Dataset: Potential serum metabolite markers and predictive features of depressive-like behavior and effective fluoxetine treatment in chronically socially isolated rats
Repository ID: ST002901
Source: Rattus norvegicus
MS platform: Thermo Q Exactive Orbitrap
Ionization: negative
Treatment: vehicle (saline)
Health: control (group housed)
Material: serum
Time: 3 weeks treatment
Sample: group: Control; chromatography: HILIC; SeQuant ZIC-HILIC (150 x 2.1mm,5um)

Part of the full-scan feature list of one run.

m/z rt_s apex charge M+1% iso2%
231.063 471 6.1e4 - - -
434.022 471 5.6e4 - - -
89.016 471 5.4e4 - - -
416.996 471 4.2e4 - - -
301.770 471 4.1e4 - - -
203.820 471 3.8e4 - - -
337.039 471 3.6e4 - - -
100.005 471 2.6e4 - - -
193.072 471 2.5e4 - - -
197.067 474 5.0e5 - - -
151.062 474 4.8e5 - - -
170.998 474 3.1e5 - - -
207.995 474 1.6e5 - - -
173.010 474 2.9e4 - - -
84.991 474 2.2e4 - - -
118.006 474 2.0e4 - - -
361.150 474 1.8e4 - - -
109.042 474 1.3e4 - - -
526.294 477 5.9e5 1 29 -
92.035 477 4.4e5 - - -
178.816 477 3.6e5 - - -
528.310 477 3.5e5 - - -
176.818 477 2.3e5 - - -
262.129 477 2.0e5 - - -
180.814 477 1.5e5 - - -
144.104 477 1.3e5 - - -
188.094 477 1.2e5 - - -
508.340 477 9.9e4 - - -
161.047 477 9.6e4 - - -
73.030 477 9.2e4 - - -
387.286 477 8.9e4 - - -
157.873 477 7.5e4 - - -
94.982 477 6.1e4 - - -
553.102 477 5.9e4 - - -
195.812 477 5.5e4 - - -
193.036 477 4.4e4 - - -
182.811 477 4.3e4 - - -
366.122 477 3.2e4 - - -
199.806 477 2.6e4 - - -
122.001 477 2.3e4 - - -
159.104 477 1.7e4 - - -
182.047 477 1.5e4 - - -
118.017 477 1.2e4 - - -
103.041 481 5.1e5 - - -
145.015 481 3.2e5 - - -
504.310 481 2.7e5 - - -
75.009 481 2.4e5 - - -
494.325 481 2.2e5 - - -
106.982 481 2.1e5 - - -
155.875 481 1.7e5 - - -
506.325 481 1.6e5 - - -
178.881 481 1.3e5 - - -
645.305 481 1.1e5 - - -
221.013 481 1.1e5 - - -
283.263 481 1.1e5 - - -
230.997 481 1.1e5 - - -
125.992 481 1.0e5 - - -
305.055 481 9.3e4 - - -
647.321 481 8.7e4 - - -
138.032 481 7.2e4 - - -
180.880 481 7.1e4 - - -
122.977 481 6.5e4 - - -
93.010 481 4.5e4 - - -
243.968 481 4.1e4 - - -
201.023 481 3.2e4 - - -
151.041 481 3.2e4 - - -
140.036 481 3.1e4 - - -
194.998 481 2.9e4 - - -
338.088 481 2.1e4 - - -
240.979 481 2.0e4 - - -
233.155 481 1.6e4 - - -
165.031 481 1.5e4 - - -
121.006 481 1.5e4 - - -
362.875 481 1.4e4 - - -
256.059 484 5.6e5 - - -
66.593 484 4.8e5 - - -
119.036 484 2.6e5 - - -
450.263 484 2.6e5 - - -
134.866 484 2.6e5 - - -
274.003 484 2.4e5 - - -
231.932 484 2.4e5 - - -
310.114 484 1.9e5 - - -
258.057 484 1.7e5 - - -
220.083 484 1.6e5 - - -
71.014 484 1.3e5 - - -
136.864 484 1.1e5 - - -
239.077 484 1.1e5 - - -
255.232 484 9.1e4 - - -
120.902 484 7.0e4 - - -
187.943 484 4.3e4 - - -
160.898 484 4.2e4 - - -
211.037 484 2.7e4 - - -
268.997 484 2.6e4 - - -
157.015 484 2.4e4 - - -
110.026 484 2.3e4 - - -
146.029 484 2.2e4 - - -
138.861 484 2.2e4 - - -
279.233 484 2.1e4 - - -
164.892 484 1.9e4 - - -
146.925 484 1.5e4 - - -
464.314 487 4.2e5 - - -
585.305 487 3.9e5 - - -
265.093 487 3.2e5 - - -
215.033 487 2.4e5 - - -
304.013 487 2.0e5 - - -
438.262 487 1.7e5 - - -
242.052 487 1.5e5 - - -
160.041 487 1.5e5 - - -
167.003 487 3.5e4 - - -
313.093 487 3.2e4 - - -
277.074 487 2.5e4 - - -
232.932 487 2.5e4 - - -
163.909 487 2.3e4 - - -
89.042 487 1.8e4 - - -
89.008 487 1.7e4 - - -
166.052 487 1.2e4 - - -
171.115 491 4.1e5 - - -
165.079 491 1.0e5 - - -
285.061 491 8.5e4 - - -
635.284 491 5.0e4 - - -
308.078 491 4.1e4 - - -
204.031 491 1.9e4 - - -
850.561 494 5.3e5 - - -
878.592 494 1.5e5 - - -
840.576 494 1.2e5 - - -
195.052 494 6.7e4 - - -
188.950 494 3.7e4 - - -
870.586 497 1.2e5 1 52 -
824.545 497 9.1e4 - - -
171.948 497 6.1e4 - - -
868.571 497 4.4e4 - - -
199.073 497 2.5e4 - - -
800.545 501 3.1e5 1 46 -
842.556 501 1.7e5 1 50 -
812.582 501 7.6e4 - - -
144.960 501 2.7e4 - - -
89.177 504 3.6e5 - - -
788.546 504 2.6e5 1 42 -
816.576 504 2.1e5 1 50 -
89.288 504 1.2e5 - - -
742.537 504 5.7e4 - - -
310.096 504 5.0e4 - - -
324.073 504 3.6e4 - - -
124.042 504 9.5e3 - - -
92.035 507 5.2e5 - - -
238.130 507 4.2e5 - - -
776.545 507 3.9e5 1 38 -
238.039 507 3.4e5 - - -
520.268 507 2.8e5 1 21 -
184.075 507 2.4e5 - - -
61.988 507 2.4e5 - - -
75.009 507 2.3e5 - - -
846.587 507 2.0e5 1 45 13
774.530 507 2.0e5 1 44 -
310.002 507 2.0e5 - - -
209.067 507 1.8e5 - - -
522.284 507 1.7e5 1 20 -
233.078 507 1.3e5 1 12 -
790.559 507 1.1e5 1 56 -
844.571 507 1.1e5 1 56 -
524.299 507 7.0e4 - - -
792.575 507 6.4e4 - - -
788.582 507 4.4e4 - - -
94.973 507 1.8e4 - - -
143.072 507 1.7e4 - - -
101.025 511 4.6e5 - - -
750.530 511 1.9e5 - - -
764.581 511 1.6e5 - - -
764.545 511 1.5e5 - - -
858.551 511 1.1e5 - - -
89.034 511 7.4e4 - - -
816.539 511 5.7e4 1 54 -
822.585 511 2.0e4 - - -
313.056 514 5.8e5 - - -
285.083 514 5.7e5 1 10 -
248.114 514 5.0e5 - - -
132.869 514 3.8e5 - - -
144.104 514 3.7e5 - - -
188.094 514 3.5e5 - - -
143.036 514 3.5e5 - - -
118.905 514 2.4e5 - - -
116.908 514 2.3e5 - - -
134.866 514 2.1e5 - - -
306.999 514 1.8e5 - - -
131.036 514 1.7e5 - - -
293.176 514 1.5e5 - - -
239.077 514 1.3e5 - - -
155.875 514 1.1e5 - - -
308.996 514 1.1e5 - - -
874.546 514 1.1e5 1 43 -
267.072 514 1.1e5 - - -
299.098 514 8.4e4 - - -
329.109 514 8.1e4 - - -
145.052 514 7.0e4 - - -
163.062 514 5.7e4 - - -
255.072 514 5.2e4 - - -
193.036 514 5.0e4 - - -
157.873 514 4.5e4 - - -
126.021 514 4.1e4 - - -
113.001 514 3.5e4 - - -
382.100 514 3.2e4 - - -
93.010 514 3.2e4 - - -
262.130 514 3.1e4 - - -
125.026 514 3.1e4 - - -
192.930 514 2.9e4 - - -
188.934 514 1.8e4 - - -
132.076 514 1.4e4 - - -
145.088 514 1.3e4 - - -
310.151 517 4.5e5 - - -
329.092 517 3.7e5 - - -
220.083 517 2.8e5 1 6 -
144.047 517 2.4e5 - - -
117.021 517 2.3e5 - - -
144.031 517 2.2e5 - - -
116.930 517 1.7e5 - - -
335.073 517 1.4e5 - - -
157.099 517 1.2e5 - - -
245.043 517 9.8e4 - - -
89.048 517 9.5e4 - - -
131.011 517 9.5e4 - - -
457.236 517 9.1e4 1 32 -
72.993 517 8.4e4 - - -
161.010 517 8.4e4 - - -
73.030 517 8.2e4 - - -
116.037 517 5.7e4 - - -
292.140 517 5.7e4 - - -
78.919 517 5.6e4 - - -
130.931 517 5.6e4 - - -
208.055 517 5.4e4 - - -
139.008 517 4.8e4 - - -
182.998 517 4.6e4 - - -
152.987 517 4.4e4 - - -
191.057 517 3.8e4 - - -
179.065 517 3.7e4 - - -
114.021 517 3.4e4 - - -
172.026 517 2.8e4 - - -
171.042 517 2.0e4 - - -
173.047 517 1.9e4 - - -
171.067 517 1.6e4 - - -
205.072 517 1.5e4 - - -
140.011 520 4.4e5 - - -
230.997 520 1.1e5 - - -
89.002 520 1.1e5 - - -
100.935 520 3.3e4 - - -
116.073 520 3.1e4 - - -
180.880 520 3.0e4 - - -
89.038 520 3.0e4 - - -
599.321 520 2.4e4 - - -
221.067 520 2.4e4 - - -
117.930 520 2.1e4 - - -
231.932 524 3.2e5 - - -
86.000 524 2.3e5 - - -
245.060 524 9.5e4 - - -
66.010 524 8.9e4 - - -
89.016 524 8.3e4 - - -
315.072 524 7.9e4 - - -
293.049 524 7.3e4 - - -
120.902 524 6.0e4 - - -
96.010 524 5.7e4 - - -
133.052 524 5.4e4 - - -
162.895 524 4.4e4 - - -
433.236 524 4.1e4 - - -
89.036 524 3.6e4 - - -
232.932 524 3.3e4 - - -
102.950 524 3.0e4 - - -
135.972 524 2.9e4 - - -
93.010 524 2.3e4 - - -
235.926 524 2.2e4 - - -
127.041 524 2.0e4 - - -
279.101 524 2.0e4 - - -
89.041 524 2.0e4 - - -
194.083 524 1.8e4 - - -
100.005 524 1.7e4 - - -
89.007 524 1.7e4 - - -
118.017 524 1.6e4 - - -
203.937 524 1.3e4 - - -
129.057 527 5.0e5 1 8 -
190.929 527 2.3e5 - - -
315.093 527 1.4e5 - - -
146.940 527 1.1e5 - - -
430.173 527 8.4e4 - - -
83.025 527 5.9e4 - - -
138.032 527 4.3e4 - - -
159.067 527 3.7e4 - - -
294.179 527 3.1e4 - - -
227.141 527 3.0e4 - - -
185.119 527 2.6e4 - - -
104.036 527 1.8e4 - - -
855.660 530 5.0e5 1 53 -
361.107 530 2.3e5 - - -
137.106 530 2.1e5 - - -
829.644 530 1.8e5 - - -
223.040 530 1.2e5 - - -
145.063 530 1.1e5 - - -
89.032 530 5.0e4 - - -
131.047 530 4.8e4 - - -
120.040 530 4.0e4 - - -
118.052 530 3.8e4 - - -
120.014 530 3.5e4 - - -
102.029 530 3.5e4 - - -
187.098 530 2.5e4 - - -
775.598 534 2.7e5 - - -
773.582 534 2.1e5 - - -
831.659 534 1.2e5 1 40 -
89.034 534 7.7e4 - - -
845.676 534 5.4e4 1 54 -
140.987 534 4.7e4 - - -
178.881 534 4.5e4 - - -
381.188 537 2.2e5 - - -
233.155 537 2.1e4 - - -
300.039 540 4.6e5 - - -
378.241 540 4.1e5 - - -
860.694 540 7.4e4 - - -
121.031 540 6.1e4 - - -
143.071 540 5.3e4 - - -
162.983 540 4.9e4 - - -
130.052 540 3.6e4 - - -
90.020 540 3.2e4 - - -
142.052 540 2.5e4 - - -
172.099 540 2.1e4 - - -
652.456 543 3.7e5 - - -
132.869 543 2.5e5 - - -
63.153 543 1.9e5 - - -
146.047 543 3.9e4 - - -
62.929 547 5.6e5 - - -
632.358 547 4.5e5 - - -
612.388 547 4.2e5 - - -
266.088 547 2.4e5 - - -
62.928 547 9.9e4 - - -
62.704 547 7.0e4 - - -
506.325 550 5.0e5 1 32 -
608.357 550 3.3e5 1 32 -
62.817 550 2.8e5 - - -
562.316 550 2.4e5 - - -
552.331 550 2.4e5 - - -
494.326 550 9.9e4 - - -
154.059 554 4.3e5 - - -
256.060 554 3.4e5 - - -
720.394 554 3.4e5 - - -
255.233 554 3.2e5 - - -
227.078 554 3.0e5 - - -
135.086 554 2.8e5 - - -
226.020 554 1.9e5 - - -
60.262 554 9.4e4 - - -
582.340 554 8.9e4 - - -
478.293 557 3.9e5 - - -
466.294 557 3.6e5 - - -
231.932 557 3.3e5 - - -
544.317 557 2.3e5 1 45 -
175.037 557 1.3e5 - - -
158.047 557 9.9e4 - - -
198.024 557 5.6e4 - - -
144.068 557 4.4e4 - - -
91.032 557 4.3e4 - - -
151.041 557 4.1e4 - - -
173.010 560 2.6e5 - - -
604.325 560 1.9e5 - - -
734.365 560 1.2e5 - - -
184.098 560 9.8e4 - - -
187.110 560 7.9e4 - - -
221.903 560 7.3e4 - - -
132.031 560 5.3e4 - - -
138.861 560 4.4e4 - - -
578.302 563 5.4e5 1 35 32
594.297 563 5.3e5 - - -
378.241 563 4.3e5 1 20 -
544.336 563 2.9e5 - - -
86.000 563 2.3e5 - - -
136.864 563 1.9e5 - - -
355.067 563 1.3e5 - - -
380.257 563 1.2e5 - - -
275.054 563 9.5e4 - - -
161.010 563 5.3e4 - - -
125.874 567 5.0e5 - - -
134.866 567 4.6e5 - - -
570.297 567 4.2e5 - - -
341.894 567 3.9e5 - - -
339.898 567 3.7e5 - - -
127.872 567 3.3e5 - - -
303.921 567 3.2e5 - - -
305.918 567 2.0e5 - - -
328.117 567 1.7e5 - - -
213.890 567 1.4e5 - - -
144.031 567 1.3e5 - - -
343.892 567 1.1e5 - - -
89.002 567 8.4e4 - - -
92.035 570 5.3e5 - - -
88.013 570 9.7e4 - - -
152.987 573 3.5e5 - - -
136.034 573 2.3e5 - - -
215.000 573 2.2e5 - - -
215.056 573 1.8e5 - - -
315.093 573 1.5e5 - - -
217.117 573 1.4e5 - - -
268.036 573 1.0e5 - - -
89.034 573 7.6e4 - - -
217.016 576 4.3e5 - - -
95.015 576 1.9e5 - - -
91.974 576 1.1e5 - - -
96.923 576 7.9e4 - - -
